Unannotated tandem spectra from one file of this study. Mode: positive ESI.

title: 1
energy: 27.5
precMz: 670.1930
MZ: [290.081, 304.060, 318.076, 319.084, 334.107, 337.131, 338.136, 670.190]
intensity: [10, 10, 11, 50, 100, 5, 5, 44]

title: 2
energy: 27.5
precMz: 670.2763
MZ: [294.113, 308.091, 322.107, 323.115, 336.123, 338.139]
intensity: [9, 4, 11, 31, 5, 100]

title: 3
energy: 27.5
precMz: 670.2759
MZ: [292.097, 294.113, 308.091, 320.091, 321.099, 322.107, 323.115, 336.123, 338.138, 670.274]
intensity: [5, 8, 4, 5, 14, 11, 30, 61, 100, 12]

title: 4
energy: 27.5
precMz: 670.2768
MZ: [294.112, 321.099, 322.107, 323.115, 336.123, 338.138]
intensity: [8, 4, 12, 28, 16, 100]

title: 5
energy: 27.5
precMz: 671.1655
MZ: [292.097, 320.091, 321.099, 336.123, 627.139, 628.151, 643.173, 655.131, 671.164]
intensity: [9, 11, 27, 100, 8, 8, 6, 4, 63]

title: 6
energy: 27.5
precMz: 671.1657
MZ: [293.068, 294.112, 307.084, 308.092, 321.063, 336.086, 336.123, 489.109, 517.102, 671.162]
intensity: [24, 12, 13, 11, 27, 20, 42, 34, 34, 100]

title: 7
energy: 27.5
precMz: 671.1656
MZ: [250.086, 278.080, 307.085, 308.091, 318.077, 320.092, 522.140, 625.162, 653.151, 671.165]
intensity: [4, 6, 5, 4, 4, 7, 4, 6, 7, 100]

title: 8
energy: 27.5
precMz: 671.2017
MZ: [308.091, 336.086, 337.094, 352.118]
intensity: [5, 6, 22, 100]

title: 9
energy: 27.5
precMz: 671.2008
MZ: [308.092, 336.086, 337.094, 352.118]
intensity: [6, 7, 21, 100]

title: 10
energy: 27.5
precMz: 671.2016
MZ: [308.091, 336.086, 337.094, 352.118]
intensity: [6, 7, 23, 100]

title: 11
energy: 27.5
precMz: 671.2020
MZ: [308.092, 336.087, 337.094, 352.118]
intensity: [7, 7, 20, 100]

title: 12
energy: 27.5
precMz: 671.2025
MZ: [276.102, 291.126, 304.097, 305.104, 320.128, 613.164, 627.175, 641.156, 655.170, 671.203]
intensity: [8, 7, 8, 9, 44, 5, 12, 13, 18, 100]

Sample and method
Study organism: Coptis chinensis
MS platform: Q Exactive
Data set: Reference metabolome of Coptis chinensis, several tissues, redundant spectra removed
